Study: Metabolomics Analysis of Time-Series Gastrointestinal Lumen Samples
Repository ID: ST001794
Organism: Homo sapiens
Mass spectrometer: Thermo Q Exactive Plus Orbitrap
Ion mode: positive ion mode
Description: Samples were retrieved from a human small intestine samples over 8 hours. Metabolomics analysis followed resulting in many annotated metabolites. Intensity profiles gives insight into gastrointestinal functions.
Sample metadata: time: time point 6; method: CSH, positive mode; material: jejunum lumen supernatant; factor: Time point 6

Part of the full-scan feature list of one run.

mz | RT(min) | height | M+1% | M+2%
198.1774 | 1.14 | 2.3e5 | - | -
335.1267 | 1.14 | 1.8e5 | - | -
324.8945 | 1.14 | 9.6e4 | - | -
424.8984 | 1.15 | 9.5e4 | - | -
214.1498 | 1.16 | 3.3e5 | - | -
485.2893 | 1.16 | 9.2e4 | - | -
504.3081 | 1.17 | 1.4e5 | - | -
214.0643 | 1.17 | 1.2e5 | - | -
570.3577 | 1.17 | 1.0e5 | - | -
196.1218 | 1.17 | 8.8e4 | - | -
269.2485 | 1.18 | 1.4e5 | - | -
277.2172 | 1.18 | 1.3e5 | - | -
604.2943 | 1.18 | 1.1e5 | - | -
374.3277 | 1.18 | 8.5e4 | - | -
240.1814 | 1.18 | 8.4e4 | - | -
130.0829 | 1.19 | 2.9e5 | - | -
610.3119 | 1.19 | 2.5e5 | 28 | -
340.2852 | 1.19 | 1.5e5 | - | -
295.2280 | 1.19 | 1.4e5 | - | -
314.3065 | 1.19 | 8.5e4 | - | -
318.3015 | 1.19 | 3.7e5 | 19 | -
538.4598 | 1.19 | 1.5e5 | 30 | -
398.3281 | 1.19 | 1.2e5 | - | -
198.1968 | 1.19 | 1.2e5 | - | -
214.0365 | 1.21 | 2.8e5 | - | -
214.0302 | 1.22 | 3.4e5 | - | -
500.2771 | 1.22 | 2.0e5 | 18 | -
522.2588 | 1.22 | 1.1e5 | - | -
158.0352 | 1.22 | 8.9e4 | - | -
279.1602 | 1.22 | 4.0e5 | 17 | -
399.2520 | 1.22 | 1.2e5 | - | -
324.2182 | 1.23 | 3.8e5 | 23 | -
301.1420 | 1.23 | 2.2e5 | - | -
258.2802 | 1.25 | 3.2e5 | 23 | -
196.1810 | 1.25 | 1.6e5 | - | -
576.4133 | 1.26 | 1.1e5 | - | -
278.2702 | 1.26 | 9.7e4 | - | -
620.4392 | 1.26 | 8.1e4 | - | -
291.2541 | 1.27 | 2.0e5 | - | -
308.2808 | 1.27 | 1.9e5 | - | -
444.3337 | 1.27 | 1.0e5 | - | -
532.3864 | 1.27 | 1.0e5 | - | -
434.0185 | 1.27 | 8.7e4 | - | -
214.0644 | 1.29 | 9.5e4 | - | -
510.2587 | 1.29 | 5.0e5 | 20 | -
214.0357 | 1.29 | 3.3e5 | - | -
572.2295 | 1.30 | 1.3e5 | - | -
578.2465 | 1.30 | 9.9e4 | - | -
140.0687 | 1.30 | 8.8e4 | - | -
646.2339 | 1.30 | 8.6e4 | - | -
640.2171 | 1.30 | 8.6e4 | - | -
164.1370 | 1.30 | 8.1e4 | - | -
282.2803 | 1.31 | 8.6e4 | - | -
343.3332 | 1.31 | 8.1e4 | - | -
214.0319 | 1.32 | 4.7e5 | 12 | -
302.1417 | 1.32 | 9.3e4 | - | -
498.3808 | 1.33 | 8.5e4 | - | -
300.2911 | 1.33 | 8.4e4 | - | -
356.2808 | 1.35 | 3.0e5 | 23 | -
384.3123 | 1.35 | 1.1e5 | 24 | -
400.3072 | 1.36 | 2.7e5 | 25 | -
424.3434 | 1.36 | 1.8e5 | 35 | -
444.3335 | 1.36 | 1.7e5 | 29 | -
214.9582 | 1.36 | 1.2e5 | - | -
252.0467 | 1.36 | 1.1e5 | - | -
428.3388 | 1.36 | 8.4e4 | - | -
220.9352 | 1.36 | 3.2e5 | - | -
288.9231 | 1.37 | 4.9e5 | - | -
214.0361 | 1.37 | 3.0e5 | - | -
216.9235 | 1.37 | 1.2e5 | - | -
226.9521 | 1.38 | 2.5e5 | - | -
356.9107 | 1.39 | 2.1e5 | - | -
125.1078 | 1.39 | 1.4e5 | - | -
164.9307 | 1.39 | 1.0e5 | - | -
460.8697 | 1.39 | 8.3e4 | - | -
215.1057 | 1.39 | 8.8e4 | - | -
198.1775 | 1.40 | 2.6e5 | - | -
141.1391 | 1.40 | 1.1e5 | - | -
332.3324 | 1.40 | 8.9e4 | - | -
539.3210 | 1.41 | 2.3e5 | 30 | -
214.1472 | 1.42 | 4.9e5 | - | -
534.3654 | 1.42 | 2.8e5 | - | -
576.2821 | 1.42 | 2.5e5 | - | -
526.3059 | 1.42 | 4.2e5 | - | -
554.3958 | 1.42 | 2.9e5 | - | -
602.2763 | 1.42 | 1.3e5 | - | -
515.8157 | 1.43 | 4.1e5 | - | -
1081.6463 | 1.43 | 4.1e5 | 71 | -
540.3796 | 1.43 | 3.2e5 | 32 | -
518.8241 | 1.43 | 2.7e5 | - | -
698.4352 | 1.43 | 2.5e5 | - | -
499.3037 | 1.43 | 2.2e5 | - | -
583.3035 | 1.43 | 2.1e5 | - | -
1258.8168 | 1.43 | 1.9e5 | - | -
129.5813 | 1.43 | 1.8e5 | - | -
125.0002 | 1.43 | 1.3e5 | - | -
1010.6516 | 1.44 | 5.0e5 | 104 | -
184.0741 | 1.44 | 4.9e5 | - | -
493.3035 | 1.44 | 4.3e5 | - | -
1261.3215 | 1.44 | 4.2e5 | 107 | -
